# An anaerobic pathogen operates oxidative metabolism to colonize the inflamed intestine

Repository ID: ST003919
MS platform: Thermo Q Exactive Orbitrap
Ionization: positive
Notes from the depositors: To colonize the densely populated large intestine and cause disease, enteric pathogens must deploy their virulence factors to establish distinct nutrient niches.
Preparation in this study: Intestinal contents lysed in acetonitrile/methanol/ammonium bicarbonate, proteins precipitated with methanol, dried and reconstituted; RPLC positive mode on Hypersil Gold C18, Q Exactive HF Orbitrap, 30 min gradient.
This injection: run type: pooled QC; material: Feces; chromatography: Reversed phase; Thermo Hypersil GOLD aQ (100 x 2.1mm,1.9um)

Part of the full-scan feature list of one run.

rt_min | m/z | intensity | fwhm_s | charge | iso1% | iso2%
17.81 | 118.086 | 1.9e6 | 16 | - | - | -
17.84 | 92.037 | 9.2e5 | 2 | - | - | -
17.86 | 92.037 | 9.5e5 | 2 | - | - | -
17.89 | 118.086 | 1.9e6 | 6 | - | - | -
17.89 | 111.020 | 8.5e5 | 48 | - | - | -
17.90 | 83.061 | 2.2e6 | 11 | - | - | -
17.90 | 92.037 | 1.0e6 | 2 | - | - | -
17.90 | 102.034 | 6.5e5 | 9 | - | - | -
17.90 | 304.300 | 3.2e6 | 3 | 1 | 22 | 2
17.91 | 87.081 | 8.5e5 | 6 | - | - | -
17.92 | 454.293 | 1.5e6 | 3 | 1 | 23 | 4
17.92 | 92.037 | 9.8e5 | 2 | - | - | -
17.93 | 74.096 | 3.4e6 | 10 | - | - | -
17.93 | 102.128 | 6.6e5 | 3 | - | - | -
17.95 | 87.081 | 7.2e5 | 1 | - | - | -
17.95 | 107.967 | 6.5e5 | 5 | - | - | -
17.96 | 118.086 | 1.8e6 | 2 | - | - | -
17.96 | 80.050 | 1.4e6 | 16 | - | - | -
17.96 | 92.037 | 9.6e5 | 4 | - | - | -
17.96 | 107.967 | 6.9e5 | 8 | - | - | -
17.99 | 118.086 | 1.8e6 | 4 | - | - | -
17.99 | 87.081 | 8.0e5 | 7 | - | - | -
17.99 | 74.096 | 2.0e6 | 2 | - | - | -
18.00 | 480.308 | 7.5e5 | 3 | 1 | 27 | 5
18.02 | 80.050 | 1.4e6 | 2 | - | - | -
18.03 | 92.037 | 9.7e5 | 3 | - | - | -
18.07 | 118.086 | 1.8e6 | 2 | - | - | -
18.07 | 87.081 | 8.6e5 | 4 | - | - | -
18.08 | 496.340 | 1.2e6 | 4 | 1 | 27 | 5
18.08 | 80.050 | 1.5e6 | 6 | - | - | -
18.08 | 92.037 | 9.8e5 | 6 | - | - | -
18.08 | 111.020 | 9.2e5 | 15 | - | - | -
18.09 | 83.061 | 1.9e6 | 5 | - | - | -
18.10 | 74.096 | 2.5e6 | 3 | - | - | -
18.10 | 293.097 | 7.1e5 | 3 | 1 | 21 | -
18.10 | 107.967 | 6.7e5 | 4 | - | - | -
18.11 | 74.096 | 2.2e6 | 1 | - | - | -
18.13 | 118.086 | 1.9e6 | 4 | - | - | -
18.14 | 74.096 | 2.3e6 | 3 | - | - | -
18.14 | 83.061 | 1.7e6 | 4 | - | - | -
18.16 | 107.967 | 6.6e5 | 2 | - | - | -
18.17 | 110.020 | 7.6e5 | 8 | - | - | -
18.17 | 80.050 | 1.5e6 | 5 | - | - | -
18.17 | 87.081 | 7.7e5 | 5 | - | - | -
18.19 | 279.159 | 2.3e6 | 7 | - | - | -
18.19 | 301.141 | 9.1e5 | 3 | 1 | 18 | -
18.19 | 92.037 | 8.8e5 | 2 | - | - | -
18.24 | 83.061 | 1.9e6 | 8 | - | - | -
18.24 | 80.050 | 1.4e6 | 4 | - | - | -
18.26 | 149.023 | 9.3e5 | 3 | 1 | 8 | -
18.27 | 92.037 | 9.6e5 | 2 | - | - | -
18.28 | 74.096 | 2.6e6 | 2 | - | - | -
18.28 | 110.020 | 7.6e5 | 5 | - | - | -
18.28 | 83.061 | 1.9e6 | 6 | - | - | -
18.29 | 74.096 | 2.6e6 | 2 | - | - | -
18.29 | 107.967 | 6.6e5 | 5 | - | - | -
18.29 | 80.050 | 1.6e6 | 5 | - | - | -
18.30 | 92.037 | 9.7e5 | 2 | - | - | -
18.30 | 87.081 | 8.4e5 | 8 | - | - | -
18.33 | 92.037 | 1.0e6 | 2 | - | - | -
18.33 | 118.086 | 1.8e6 | 2 | - | - | -
18.34 | 74.096 | 2.7e6 | 3 | - | - | -
18.34 | 389.112 | 1.1e6 | 2 | 1 | 30 | 17
18.34 | 87.081 | 8.1e5 | 3 | - | - | -
18.34 | 107.967 | 7.0e5 | 8 | - | - | -
18.34 | 411.094 | 7.0e5 | 3 | 1 | 32 | 17
18.36 | 87.081 | 8.2e5 | 4 | - | - | -
18.37 | 80.050 | 1.5e6 | 2 | - | - | -
18.37 | 111.020 | 1.1e6 | 15 | - | - | -
18.39 | 110.020 | 7.7e5 | 4 | - | - | -
18.39 | 92.037 | 9.8e5 | 3 | - | - | -
18.43 | 118.086 | 1.6e6 | 1 | - | - | -
18.43 | 80.050 | 1.6e6 | 1 | - | - | -
18.44 | 92.037 | 1.0e6 | 3 | - | - | -
18.46 | 110.020 | 7.1e5 | 5 | - | - | -
18.48 | 118.086 | 1.8e6 | 3 | - | - | -
18.48 | 92.037 | 9.8e5 | 1 | - | - | -
18.48 | 90.526 | 6.6e5 | 14 | - | - | -
18.49 | 80.050 | 1.7e6 | 5 | - | - | -
18.49 | 107.967 | 6.9e5 | 11 | - | - | -
18.51 | 92.037 | 9.9e5 | 1 | - | - | -
18.51 | 118.086 | 1.9e6 | 2 | - | - | -
18.52 | 87.081 | 7.1e5 | 1 | - | - | -
18.55 | 297.242 | 1.0e6 | 5 | 1 | 19 | 3
18.56 | 87.081 | 7.6e5 | 2 | - | - | -
18.58 | 83.061 | 2.1e6 | 20 | - | - | -
18.58 | 110.020 | 7.5e5 | 10 | - | - | -
18.58 | 102.034 | 7.3e5 | 8 | - | - | -
18.58 | 80.050 | 1.6e6 | 3 | - | - | -
18.59 | 111.020 | 1.3e6 | 11 | - | - | -
18.59 | 80.050 | 1.5e6 | 2 | - | - | -
18.59 | 92.037 | 1.0e6 | 2 | - | - | -
18.62 | 102.034 | 6.7e5 | 2 | - | - | -
18.62 | 118.086 | 1.8e6 | 3 | - | - | -
18.62 | 111.020 | 1.4e6 | 5 | - | - | -
18.62 | 92.037 | 9.9e5 | 2 | - | - | -
18.63 | 87.081 | 7.7e5 | 6 | - | - | -
18.63 | 90.526 | 7.6e5 | 11 | - | - | -
18.66 | 80.050 | 1.6e6 | 4 | - | - | -
18.66 | 118.086 | 1.8e6 | 3 | - | - | -
18.69 | 92.037 | 9.6e5 | 3 | - | - | -
18.70 | 87.081 | 7.6e5 | 4 | - | - | -
18.71 | 118.086 | 1.8e6 | 9 | - | - | -
18.71 | 80.050 | 1.7e6 | 2 | - | - | -
18.72 | 283.263 | 7.2e5 | 3 | 1 | 18 | -
18.72 | 92.037 | 1.0e6 | 3 | - | - | -
18.73 | 102.128 | 7.2e5 | 8 | - | - | -
18.74 | 74.096 | 3.1e6 | 4 | - | - | -
18.74 | 87.081 | 7.9e5 | 5 | - | - | -
18.76 | 83.061 | 2.0e6 | 4 | - | - | -
18.76 | 102.034 | 7.9e5 | 2 | - | - | -
18.77 | 80.050 | 1.7e6 | 3 | - | - | -
18.77 | 111.020 | 1.6e6 | 9 | - | - | -
18.77 | 92.037 | 1.1e6 | 5 | - | - | -
18.77 | 110.020 | 7.5e5 | 8 | - | - | -
18.77 | 510.364 | 1.3e6 | 3 | 1 | 26 | 6
18.78 | 90.526 | 7.5e5 | 2 | - | - | -
18.81 | 74.096 | 3.1e6 | 6 | - | - | -
18.82 | 90.526 | 7.7e5 | 2 | - | - | -
18.82 | 102.128 | 6.8e5 | 4 | - | - | -
18.83 | 370.355 | 8.0e5 | 39 | - | - | -
18.83 | 102.034 | 7.0e5 | 3 | - | - | -
18.83 | 107.967 | 6.7e5 | 6 | - | - | -
18.84 | 118.086 | 1.8e6 | 3 | - | - | -
18.84 | 92.037 | 9.6e5 | 2 | - | - | -
18.84 | 80.050 | 1.6e6 | 5 | - | - | -
18.86 | 83.061 | 1.8e6 | 4 | - | - | -
18.86 | 111.020 | 1.4e6 | 2 | - | - | -
18.87 | 441.373 | 6.8e5 | 3 | 1 | 31 | 6
18.88 | 111.020 | 1.3e6 | 2 | - | - | -
18.91 | 74.096 | 2.8e6 | 1 | - | - | -
18.91 | 110.020 | 7.7e5 | 6 | - | - | -
18.92 | 369.351 | 2.8e6 | 40 | - | - | -
18.92 | 80.050 | 1.8e6 | 2 | - | - | -
18.92 | 92.037 | 1.1e6 | 5 | - | - | -
18.92 | 102.034 | 8.2e5 | 4 | - | - | -
18.92 | 87.081 | 7.7e5 | 5 | - | - | -
18.93 | 83.061 | 2.0e6 | 2 | - | - | -
18.93 | 90.526 | 8.4e5 | 6 | - | - | -
18.93 | 111.020 | 1.6e6 | 4 | - | - | -
18.93 | 102.034 | 7.4e5 | 1 | - | - | -
18.94 | 118.086 | 1.8e6 | 5 | - | - | -
18.95 | 110.020 | 7.2e5 | 5 | - | - | -
18.96 | 83.061 | 1.9e6 | 4 | - | - | -
18.96 | 118.086 | 1.8e6 | 1 | - | - | -
18.98 | 80.050 | 1.7e6 | 6 | - | - | -
18.98 | 92.037 | 1.1e6 | 3 | - | - | -
19.00 | 74.096 | 3.2e6 | 3 | - | - | -
19.00 | 102.034 | 6.9e5 | 2 | - | - | -
19.01 | 74.096 | 3.1e6 | 3 | - | - | -
19.01 | 87.081 | 7.6e5 | 6 | - | - | -
19.01 | 102.128 | 6.9e5 | 8 | 1 | 8 | -
19.02 | 199.169 | 7.7e5 | 4 | 1 | 15 | -
19.03 | 110.020 | 6.7e5 | 4 | - | - | -
19.05 | 259.206 | 1.1e6 | 4 | 1 | 20 | 2
19.05 | 92.037 | 1.0e6 | 3 | - | - | -
19.05 | 90.526 | 7.7e5 | 2 | - | - | -
19.06 | 110.020 | 7.5e5 | 2 | - | - | -
19.07 | 74.096 | 3.2e6 | 3 | - | - | -
19.07 | 102.128 | 6.7e5 | 4 | - | - | -
19.07 | 87.081 | 8.0e5 | 2 | - | - | -
19.09 | 92.037 | 1.0e6 | 6 | - | - | -
19.10 | 111.020 | 1.6e6 | 11 | - | - | -
19.10 | 110.020 | 8.5e5 | 2 | - | - | -
19.10 | 102.034 | 8.3e5 | 4 | - | - | -
19.10 | 83.061 | 2.1e6 | 5 | - | - | -
19.10 | 80.050 | 1.7e6 | 5 | - | - | -
19.12 | 87.081 | 8.1e5 | 5 | - | - | -
19.12 | 112.018 | 6.9e5 | 6 | - | - | -
19.13 | 110.020 | 8.0e5 | 6 | - | - | -
19.14 | 80.050 | 1.7e6 | 1 | - | - | -
19.15 | 74.096 | 3.0e6 | 2 | - | - | -
19.16 | 80.050 | 1.7e6 | 5 | - | - | -
19.16 | 107.967 | 6.6e5 | 8 | - | - | -
19.17 | 90.526 | 8.0e5 | 10 | - | - | -
19.19 | 74.096 | 2.8e6 | 5 | - | - | -
19.19 | 83.061 | 2.0e6 | 6 | - | - | -
19.20 | 110.020 | 7.3e5 | 3 | - | - | -
19.21 | 110.020 | 8.0e5 | 1 | - | - | -
19.21 | 383.140 | 7.2e5 | 4 | - | - | -
19.21 | 428.199 | 7.1e5 | 4 | 1 | 26 | 5
19.23 | 111.020 | 1.5e6 | 2 | - | - | -
19.23 | 92.037 | 1.1e6 | 1 | - | - | -
19.24 | 118.086 | 1.7e6 | 2 | - | - | -
19.25 | 74.096 | 2.8e6 | 10 | - | - | -
19.29 | 482.324 | 1.5e6 | 4 | 1 | 27 | 5
19.29 | 439.357 | 9.5e5 | 4 | 1 | 31 | -
19.30 | 83.061 | 2.0e6 | 9 | - | - | -
19.30 | 111.020 | 1.6e6 | 6 | - | - | -
19.30 | 90.526 | 8.0e5 | 4 | - | - | -
19.33 | 118.086 | 1.6e6 | 3 | - | - | -
19.33 | 90.526 | 7.5e5 | 2 | - | - | -
19.35 | 80.050 | 1.7e6 | 10 | - | - | -
19.35 | 111.020 | 1.6e6 | 1 | - | - | -
19.35 | 110.020 | 8.7e5 | 9 | - | - | -
19.35 | 102.034 | 7.3e5 | 7 | - | - | -
19.36 | 87.081 | 7.7e5 | 7 | - | - | -
19.39 | 111.020 | 1.5e6 | 4 | - | - | -
19.39 | 92.037 | 1.0e6 | 9 | - | - | -
19.39 | 90.526 | 8.0e5 | 3 | - | - | -
